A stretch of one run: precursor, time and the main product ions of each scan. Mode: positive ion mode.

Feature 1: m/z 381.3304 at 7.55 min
111.038 14
127.029 7
129.047 39
145.043 20
175.035 5
363.321 12
365.302 5
367.310 5
381.330 100

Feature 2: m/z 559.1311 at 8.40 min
301.061 5
559.129 100

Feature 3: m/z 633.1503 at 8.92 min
73.048 1
184.891 1
223.066 2
224.065 1
225.057 1
227.040 1
268.990 1
281.053 1
285.008 1
286.010 1
287.008 1
299.064 1
301.061 1
302.059 1
343.019 1
355.071 2
356.068 2
357.068 3
358.070 1
359.026 1
361.027 1
373.098 1
633.149 100

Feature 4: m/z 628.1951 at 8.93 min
73.047 5
149.046 6
167.056 5
207.032 5
223.063 49
224.062 12
225.044 17
226.042 5
267.000 16
281.053 12
282.051 6
283.048 5
285.010 31
286.009 9
297.080 5
299.061 35
300.060 12
301.060 6
341.020 14
355.070 100
356.070 25
357.067 18
359.032 15
360.029 6
371.102 14
372.105 6
429.089 7
430.091 5

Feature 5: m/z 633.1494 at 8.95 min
91.056 3
355.071 3
357.072 3
633.148 100

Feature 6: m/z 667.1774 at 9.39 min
147.067 12
148.068 9
149.045 18
167.056 12
184.887 15
207.032 9
221.083 24
222.083 11
225.044 24
226.045 7
239.097 28
266.993 9
281.047 11
282.056 7
284.814 14
285.009 14
299.061 13
311.296 34
341.019 62
342.018 16
343.011 9
355.075 28
359.028 100
360.032 30
361.026 16
418.992 12
429.090 35
430.085 16

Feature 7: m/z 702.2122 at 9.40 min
73.046 10
147.066 10
149.045 22
167.055 15
223.063 45
267.002 8
281.053 21
282.053 8
285.011 23
286.010 10
297.083 15
299.061 38
300.061 11
341.017 20
342.022 8
355.070 100
356.072 36
357.069 20
359.029 37
360.028 19
361.025 9
371.100 18
372.100 8
373.099 7
429.087 28
430.088 11
431.082 9
445.120 7

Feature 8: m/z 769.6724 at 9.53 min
164.986 6
179.000 19
180.979 8
182.994 3
184.887 3
194.997 16
196.976 3
197.009 8
198.017 4
198.992 6
210.992 8
213.006 15
214.986 5
229.001 10
229.999 3
232.991 3
247.014 3
248.013 2
249.080 4
251.075 3
263.096 4
267.088 9
281.104 6
417.262 3
435.277 6
436.271 2
449.295 6
769.672 100

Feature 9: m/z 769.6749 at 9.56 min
164.984 8
179.001 30
180.980 8
194.997 23
195.997 5
196.975 3
197.013 19
198.992 5
210.993 7
213.007 16
214.004 3
214.985 4
215.985 3
229.002 23
230.000 3
231.015 3
232.994 4
247.014 5
249.074 5
267.087 7
281.102 9
283.088 6
284.812 3
299.083 3
435.278 14
436.280 3
449.302 5
769.673 100

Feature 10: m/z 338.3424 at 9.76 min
93.071 58
163.144 45
184.889 100
237.110 72
279.157 48
332.170 49
338.347 53

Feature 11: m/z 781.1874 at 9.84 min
149.045 1
216.924 1
223.064 2
224.061 1
225.046 1
267.001 1
281.055 1
285.011 1
299.063 2
300.067 1
301.062 1
355.071 3
356.072 3
357.070 3
358.072 1
359.029 1
360.031 1
361.023 1
371.097 1
372.102 1
373.102 1
415.035 1
430.091 1
431.093 1
432.084 1
447.113 1
587.551 2
781.188 100

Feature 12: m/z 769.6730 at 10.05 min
164.986 7
179.001 25
179.998 4
180.979 9
184.888 6
194.997 17
196.990 6
197.012 15
198.011 3
198.987 7
199.013 6
199.991 4
210.990 14
213.007 19
214.010 3
214.987 8
215.986 4
216.922 5
226.955 3
229.001 22
230.001 4
247.011 3
263.091 5
281.105 6
284.813 4
418.268 3
435.276 3
769.675 100

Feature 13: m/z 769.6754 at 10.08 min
164.985 16
179.000 29
180.980 8
180.999 7
194.998 16
195.994 5
196.981 4
197.012 21
198.992 12
210.992 15
213.008 14
214.991 7
226.952 6
229.001 20
232.995 6
247.014 8
265.071 4
267.093 12
281.107 10
297.104 7
379.182 4
435.279 11
769.671 100

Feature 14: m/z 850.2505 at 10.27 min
149.046 7
223.064 25
224.067 8
225.041 6
267.001 8
281.052 15
285.012 14
297.082 13
299.061 29
300.063 11
341.017 21
342.020 6
355.070 100
356.071 30
357.067 23
359.029 36
360.029 19
361.023 6
371.102 35
372.100 14
373.088 10
415.038 8
429.090 22
430.088 7
431.085 6
445.117 14
446.119 7
505.104 4

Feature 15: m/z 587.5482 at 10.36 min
80.948 6
138.906 4
158.964 10
585.458 4
587.549 100

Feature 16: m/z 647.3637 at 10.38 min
90.979 4
216.924 9
645.537 4
647.363 100

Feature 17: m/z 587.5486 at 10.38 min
80.949 6
158.962 6
181.084 5
190.901 6
195.100 5
216.923 4
585.445 4
585.540 3
587.549 100

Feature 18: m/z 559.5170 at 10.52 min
82.945 6
184.887 6
190.901 6
557.383 6
557.428 6
557.489 7
559.517 100

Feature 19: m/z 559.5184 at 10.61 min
80.947 10
90.978 6
123.041 10
158.966 7
197.076 7
218.920 5
221.112 5
237.113 7
557.443 6
557.484 7
559.515 100

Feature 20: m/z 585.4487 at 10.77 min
80.948 3
175.070 2
529.385 5
530.428 3
583.336 3
583.419 2
585.449 100

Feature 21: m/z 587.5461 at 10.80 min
184.888 5
200.949 5
216.921 10
281.139 6
585.455 18
585.523 7
587.549 100

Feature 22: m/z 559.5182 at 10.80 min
80.949 5
123.044 6
216.922 6
219.025 5
501.401 5
557.294 5
557.441 7
557.504 5
559.516 100

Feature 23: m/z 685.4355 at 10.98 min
685.436 100

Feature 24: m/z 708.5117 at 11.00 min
439.203 13
440.206 2
495.267 78
496.267 21
497.266 5
551.328 100
552.331 40
553.337 6
607.391 90
608.394 42
609.394 11
610.395 2
663.454 73
664.457 39
665.461 10
666.469 3
705.515 2
706.479 2
708.515 2

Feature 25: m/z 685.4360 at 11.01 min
685.436 100

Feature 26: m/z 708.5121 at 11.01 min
363.178 4
383.141 3
439.202 11
495.267 61
496.268 26
497.275 4
551.329 100
552.333 31
553.335 5
607.392 92
608.395 29
609.395 9
663.453 67
664.456 31
665.462 11
687.465 3

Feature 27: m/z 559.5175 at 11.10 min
82.945 6
90.979 7
158.963 12
557.497 35
559.517 100

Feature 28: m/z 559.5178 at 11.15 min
158.963 7
501.284 6
557.432 12
557.491 11
559.515 100

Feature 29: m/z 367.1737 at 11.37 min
97.066 50
237.109 100
293.135 61
307.151 66
309.136 58
324.367 51

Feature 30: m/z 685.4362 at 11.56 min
137.062 6
329.153 8
682.497 5
683.437 9
683.630 7
685.435 100

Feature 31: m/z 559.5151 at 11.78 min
90.978 3
123.042 3
158.963 5
235.134 4
557.492 4
559.516 100

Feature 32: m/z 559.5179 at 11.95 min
559.386 10
559.433 13
559.515 100

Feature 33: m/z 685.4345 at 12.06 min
64.979 7
80.949 9
158.967 12
216.922 21
218.920 8
226.951 24
243.937 7
295.153 6
683.641 6
685.436 100

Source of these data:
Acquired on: maXis
Sample: run type: blank
Project: SEED - Saliva Metabolomics
